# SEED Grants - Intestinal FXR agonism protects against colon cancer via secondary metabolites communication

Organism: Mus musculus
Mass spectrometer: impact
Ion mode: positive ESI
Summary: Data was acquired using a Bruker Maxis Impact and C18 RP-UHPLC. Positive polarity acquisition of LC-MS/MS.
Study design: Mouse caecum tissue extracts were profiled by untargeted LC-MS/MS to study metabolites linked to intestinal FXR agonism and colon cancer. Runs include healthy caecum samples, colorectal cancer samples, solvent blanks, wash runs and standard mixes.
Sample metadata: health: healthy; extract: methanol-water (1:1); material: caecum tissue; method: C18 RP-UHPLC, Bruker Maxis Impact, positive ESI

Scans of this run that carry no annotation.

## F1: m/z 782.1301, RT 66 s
strong (>30%): 144.0810
medium (5-30%): 774.8815 622.0251 502.7149 193.1004 161.1065 145.0874 133.9871
weak (<5%): 734.9974 711.9720 654.9244 616.1376 551.7800 471.1704 400.1187 364.0052 340.1887 197.0364

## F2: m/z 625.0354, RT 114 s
strong (>30%): 623.0322 622.0291
medium (5-30%): 558.0186 541.0103 540.0048 477.9896

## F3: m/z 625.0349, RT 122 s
strong (>30%): 623.0316 622.0282
medium (5-30%): 540.0051 477.9899
weak (<5%): 558.0178 541.0078 475.9944 393.9704

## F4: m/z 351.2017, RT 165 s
strong (>30%): 123.0543
medium (5-30%): 236.1382 221.1056 208.1456 136.0724 132.0806 130.0688 124.0586 122.0693 116.0664 110.0686 81.0467
weak (<5%): 338.1790 269.1133 253.8880 233.0652 216.1571 213.0677 197.0891 175.1137 175.0781 174.0516 170.0888 117.0605 110.0975 97.9920 96.0631 86.0956

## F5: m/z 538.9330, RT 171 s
strong (>30%): 490.2352 376.1884 252.1097 249.0953 235.1562 231.1171 203.1207 200.1361 158.1002 110.0706 104.0509
medium (5-30%): 479.2403 476.2248 380.1721 365.1920 363.1419 359.1701 347.1779 272.1333 266.1237 246.0976 228.1353 221.1055 220.1079 207.0887 175.1165 145.0960 86.0979

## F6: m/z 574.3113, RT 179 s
strong (>30%): 217.1354 172.1160
medium (5-30%): 531.2869 388.1831 387.2449 346.2082 329.1804 328.1981 314.1489 302.1524 299.1313 246.1353 245.1322 219.1317 218.1494 216.0976 213.1230 211.0768 200.1041 197.1325 186.0917 182.0916 173.1181 159.0824 143.1167 129.1031 104.0522 101.0666

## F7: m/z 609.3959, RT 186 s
strong (>30%): 397.2802 298.2112 213.1235 181.1338
medium (5-30%): 609.3956 398.2822 370.2905 369.2850 312.1926 299.2181 296.1962 271.2192 270.2195 268.2030 253.1886 214.1264 199.1436 197.1271 182.1367 171.1476 154.1241 116.0702
weak (<5%): 395.2694 200.1489 182.1178

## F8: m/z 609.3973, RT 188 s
strong (>30%): 397.2809 298.2132 270.2176 213.1238 199.1446 181.1358
medium (5-30%): 609.4005 452.1290 447.2184 430.1905 398.2856 370.2864 369.2839 360.1470 312.1957 308.1892 286.1403 277.1266 253.1914 215.1136 211.1034 197.1265 186.0780 182.1173 171.1483 171.1187 143.1808 143.1161

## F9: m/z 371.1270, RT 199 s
strong (>30%): 166.0867
medium (5-30%): 228.0350 200.0371 167.0915 148.0762
weak (<5%): 273.1611

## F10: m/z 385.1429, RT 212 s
strong (>30%): 180.1022
medium (5-30%): 181.1041 138.0895 124.0748

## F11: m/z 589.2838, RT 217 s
strong (>30%): 246.1139 218.1158
medium (5-30%): 531.2225 345.1759 343.1744 317.2027 261.1211 247.1162 245.1114 228.1055 227.1032 221.0985 219.1202 120.0795
weak (<5%): 546.2250 518.2343 378.1693 353.2153 332.1883 289.0900 258.1043 244.9671 243.1725 237.1273 229.1553 216.0979 185.0930 173.1357

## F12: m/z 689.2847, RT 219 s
strong (>30%): 689.2854 591.3224 565.2966 344.1702 343.1636
medium (5-30%): 622.0275 592.3194 566.3066 565.2064 564.2510 564.2003 556.4828 528.4499 520.2610 470.2503 469.2511 468.2489 466.2348 464.2286 440.2184 345.1748 304.1336 245.1842 207.1154 187.1491 180.0998 129.1024
weak (<5%): 467.2153

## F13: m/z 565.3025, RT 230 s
strong (>30%): 345.1799 344.1731 343.1666
medium (5-30%): 565.2994 562.3550 562.2150 547.2393 491.1867 486.2322 471.2632 470.2572 468.2441 449.2152 449.1490 442.2303 441.2313 407.1610 385.1288 372.1459 333.0547 302.1718 301.1617 293.1429 272.1544 249.1398 229.1195 166.0587 120.0846

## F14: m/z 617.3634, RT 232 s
strong (>30%): 540.0059 318.1804 245.1284 233.0992 217.1335 213.1246 206.0961 205.0976 187.1052
medium (5-30%): 558.0186 477.2202 475.9950 460.2481 459.1826 455.9852 413.9763 395.9635 393.9658 360.1951 358.1431 351.9577 340.1314 274.9322 261.0974 204.1283 185.0886 178.1066 177.1068

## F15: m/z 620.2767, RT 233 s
strong (>30%): 558.0160 540.0059 477.9885
medium (5-30%): 541.0087 475.9943 455.9884 415.9720 413.9790 393.9709 351.9625 331.9541 289.9431 217.1335
weak (<5%): 457.9826 395.9663 269.9413

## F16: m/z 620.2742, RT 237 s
strong (>30%): 558.0173 540.0054 477.9894
medium (5-30%): 541.0077 475.9929 455.9875 415.9714 413.9764 393.9705 351.9606 331.9521 289.9445
weak (<5%): 457.9841 395.9622 373.9617 353.9566 333.9465 329.9545 309.9496 274.9331

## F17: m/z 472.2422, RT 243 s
strong (>30%): 180.1019
medium (5-30%): 347.1608 303.1701 183.1013 181.1038 168.0636 124.0748

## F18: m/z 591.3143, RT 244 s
strong (>30%): 344.1740 343.1652 213.1248
medium (5-30%): 469.2535 468.2462 467.2402 394.2155 355.2000 345.1772 271.1425 231.1134 229.1189 217.1377 214.1238 206.0808 204.1231 203.1265 180.1025 116.0721
weak (<5%): 466.2357 412.1593 384.1454 190.1317 169.1004 166.0625 155.1227 130.0512 100.0206

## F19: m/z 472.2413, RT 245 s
strong (>30%): 347.1563 183.1035 180.1015
medium (5-30%): 348.1619 303.1705 184.1049 182.0985 181.1056 168.0685
weak (<5%): 393.2970 285.1062 279.1637 247.1647 239.1077 183.0664 118.0832 112.0395

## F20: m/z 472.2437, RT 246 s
strong (>30%): 180.1012
medium (5-30%): 347.1601 303.1711 183.1017 181.1057 168.0647

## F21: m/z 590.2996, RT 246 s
strong (>30%): 343.1651
medium (5-30%): 467.2379 466.2323 344.1693 213.1229

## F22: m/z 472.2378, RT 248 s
strong (>30%): 183.1024
medium (5-30%): 184.1074 182.0980 180.1026

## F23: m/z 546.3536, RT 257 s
strong (>30%): 546.3569 510.3338 156.0757
medium (5-30%): 528.3463 527.1877 511.3490 492.3149 483.2141 468.3084 443.2113 429.3334 413.3054 411.2200 345.1237 319.2394 281.1108 249.1592 245.0709 239.1184 201.1226 181.0675 173.1198 159.1186 157.0995 140.0654 119.0875 110.0701 97.0630

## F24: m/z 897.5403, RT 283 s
strong (>30%): 373.2744 355.2637
medium (5-30%): 489.3070 374.2780 356.2663

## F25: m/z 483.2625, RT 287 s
strong (>30%): 483.2635 465.2530 447.2406 429.2328
medium (5-30%): 466.2635 449.2470 448.2444 429.3008 428.1863 411.2176 397.0882 393.1980 355.2594 349.1687 337.2539 288.0461 253.2079 226.1413 199.1459 197.1177 189.1702 187.1499 173.1271 163.1106 161.0971 141.0688 126.1286 107.0823

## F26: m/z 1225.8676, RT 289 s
strong (>30%): 373.2734 355.2628
medium (5-30%): 817.5806 392.2872 391.2838 374.2770 356.2661 337.2525
weak (<5%): 818.5845 409.2948

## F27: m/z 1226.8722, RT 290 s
strong (>30%): 373.2733 355.2632
medium (5-30%): 817.5814 391.2837 374.2769 356.2664 337.2527
weak (<5%): 392.2874

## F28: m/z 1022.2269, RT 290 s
strong (>30%): 373.2726 355.2622
medium (5-30%): 686.8488 632.9199 431.2798 374.2807 356.2696 337.2461
weak (<5%): 391.2885 375.2765 343.2686

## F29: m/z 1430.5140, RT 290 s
strong (>30%): 373.2739 355.2631
medium (5-30%): 818.5844 817.5812 391.2848 374.2787 356.2656
weak (<5%): 392.2915 375.2797

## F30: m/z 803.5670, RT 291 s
strong (>30%): 359.2579 341.2473
medium (5-30%): 373.2728 360.2613 356.2664 355.2628 342.2509 323.2357

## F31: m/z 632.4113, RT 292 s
strong (>30%): 465.2519 447.2414 373.2750 355.2626
medium (5-30%): 632.4118 483.2630 466.2546 448.2457 431.2842 430.2323 429.2329 411.2239 374.2760 356.2663 337.2498 319.2430 207.1372 161.1304 159.1158
weak (<5%): 484.2682 463.2373 449.2437 412.2275 410.2559 195.1383 149.1331 147.1157

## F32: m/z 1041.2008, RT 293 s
strong (>30%): 632.9124 632.4102 373.2742 355.2635
medium (5-30%): 874.5405 873.5383 856.5327 855.5282 853.5130 837.5582 837.0585 836.5513 820.5074 819.5099 633.9149 633.4130 631.9048 631.4067 623.9009 623.4067 614.8987 614.4005 465.2506 431.2777 374.2780 356.2660 337.2552
weak (<5%): 634.1953

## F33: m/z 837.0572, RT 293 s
strong (>30%): 431.2766 355.2626
medium (5-30%): 632.9116 632.4109 465.2512 447.2685 432.2789 429.2614 374.2766 373.2734 356.2655
weak (<5%): 819.5039 430.2656

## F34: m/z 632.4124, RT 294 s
strong (>30%): 465.2545 447.2419 355.2632
medium (5-30%): 483.2602 481.2471 466.2535 463.2401 448.2456 445.2260 431.2759 430.2355 429.2325 411.2143 374.2756 373.2734 356.2670 338.2516 337.2610 254.2059 245.1544 199.1466 195.1392 181.1254 177.1297 161.1307 160.1208 159.1167 135.1159

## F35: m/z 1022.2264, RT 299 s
strong (>30%): 391.2838 374.2766 373.2730 355.2627
medium (5-30%): 817.5782 392.2875 356.2658 337.2502
weak (<5%): 375.2799

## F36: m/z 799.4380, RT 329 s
strong (>30%): 413.2657 409.1623
medium (5-30%): 411.2498 410.1651 391.2847 373.2744 355.2617

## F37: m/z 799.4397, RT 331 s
strong (>30%): 413.2660 409.1621
medium (5-30%): 411.2515 410.1656 373.2747

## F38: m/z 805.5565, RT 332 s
strong (>30%): 415.2831 413.2646
medium (5-30%): 723.3479 697.7968 675.2319 590.9895 571.6660 523.7390 439.2167 437.2665 419.2528 416.2834 414.2711 411.2452 411.1821 410.1629 409.1581 380.7177 337.2613 323.1147 249.1720 196.0608 170.0582 165.1288 159.1146 120.0768 110.0721 84.0813

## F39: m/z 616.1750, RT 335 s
strong (>30%): 616.1757 557.1624
medium (5-30%): 614.1802 558.1696
weak (<5%): 559.1713 557.2637 555.1627 498.1860 498.1442 487.1811

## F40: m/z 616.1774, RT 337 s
strong (>30%): 616.1759 557.1627
medium (5-30%): 614.1833 558.1639 523.2902
weak (<5%): 614.3740 561.3148 555.1651 543.2659 542.1509 542.1226 524.2966 463.2643 450.2549 431.2484 377.0878 331.0813 189.1562 121.1048 95.0857

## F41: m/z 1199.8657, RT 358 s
strong (>30%): 415.2816
medium (5-30%): 808.5757 807.5722 434.2957 433.2922 416.2849
weak (<5%): 413.2663

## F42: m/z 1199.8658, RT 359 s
strong (>30%): 415.2817
medium (5-30%): 808.5770 807.5732 434.2955 433.2924 416.2852 413.2664

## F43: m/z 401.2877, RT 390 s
strong (>30%): 401.2877 296.2952
medium (5-30%): 297.2984
weak (<5%): 187.1524 134.0301

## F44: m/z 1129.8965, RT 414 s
strong (>30%): 359.2939
medium (5-30%): 360.2979 341.2836
weak (<5%): 323.2715

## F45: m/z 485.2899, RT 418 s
strong (>30%): 313.2733
medium (5-30%): 483.3167 482.7897 460.9690 447.2370 443.3484 437.2728 393.0894 380.1705 378.9368 314.2773 277.2240 277.1139 275.2654 275.0525 262.1498 239.9855 228.9354 213.2530 210.0793 206.1190 201.0421 155.0191 137.1332 126.1003 125.0986 121.1003 106.0690

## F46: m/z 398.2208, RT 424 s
strong (>30%): 355.1934 353.1750 337.1845 335.1663 215.0569 203.0202 199.0266 189.0048 185.0109 174.9905 170.9947
medium (5-30%): 357.2320 339.2145 333.1493 284.0886 271.0851 217.0358 213.0422 201.0235 191.0023 187.0038 181.0514 177.0043 176.9869 173.0114 157.0140 156.9783 153.0223

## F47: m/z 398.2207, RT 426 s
strong (>30%): 357.2337 355.1905 339.2233 337.1837 335.1659 215.0558 203.0229 199.0268 189.0057 185.0121 174.9899 170.9961 167.0367
medium (5-30%): 356.1958 353.1772 333.1487 257.0899 215.0204 213.0437 205.0186 190.9989 181.0506 173.0087 157.0174 156.9815 153.0226 149.0117 142.9998

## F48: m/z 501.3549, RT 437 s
strong (>30%): 501.3563
medium (5-30%): 483.3550 482.3481 432.3064 405.7633 389.1584 368.8188 365.1771 355.9722 355.2190 350.8072 328.2980 327.2944 323.9391 317.2028 302.1642 301.1346 267.1026 252.8716 218.8400 213.9370 193.8601 181.1201 155.0139 134.0726 123.0789 121.1046 91.0551

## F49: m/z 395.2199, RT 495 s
strong (>30%): 189.0067 177.0034 176.9868 174.9908 131.0013
medium (5-30%): 367.2008 347.1893 213.0391 209.0849 205.0159 203.0226 191.0021 185.0096 184.9859 181.0555 175.0228 173.0110 172.9904 170.9972 158.9924 157.0189 156.9815 148.9614 145.0157 143.0010 140.9811 136.9895 116.9833

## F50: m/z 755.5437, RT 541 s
strong (>30%): 709.3590 680.4631 621.4243 588.2012 563.3765 447.2937 432.7439 426.1235 377.7120 371.2423 364.9871 347.7952 331.2024 314.2027 313.1205 302.8351 302.7863 264.1085 182.8902 175.1315 164.9192 163.1411 142.9662
medium (5-30%): 610.8206 532.3142 370.0828 289.0008 272.9591

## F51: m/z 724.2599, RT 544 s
strong (>30%): 685.2332 683.2321
medium (5-30%): 686.2280 684.2338 668.2078 667.2038 549.2310 279.1164 244.9666
weak (<5%): 722.5276 687.2538 544.2168 446.1331
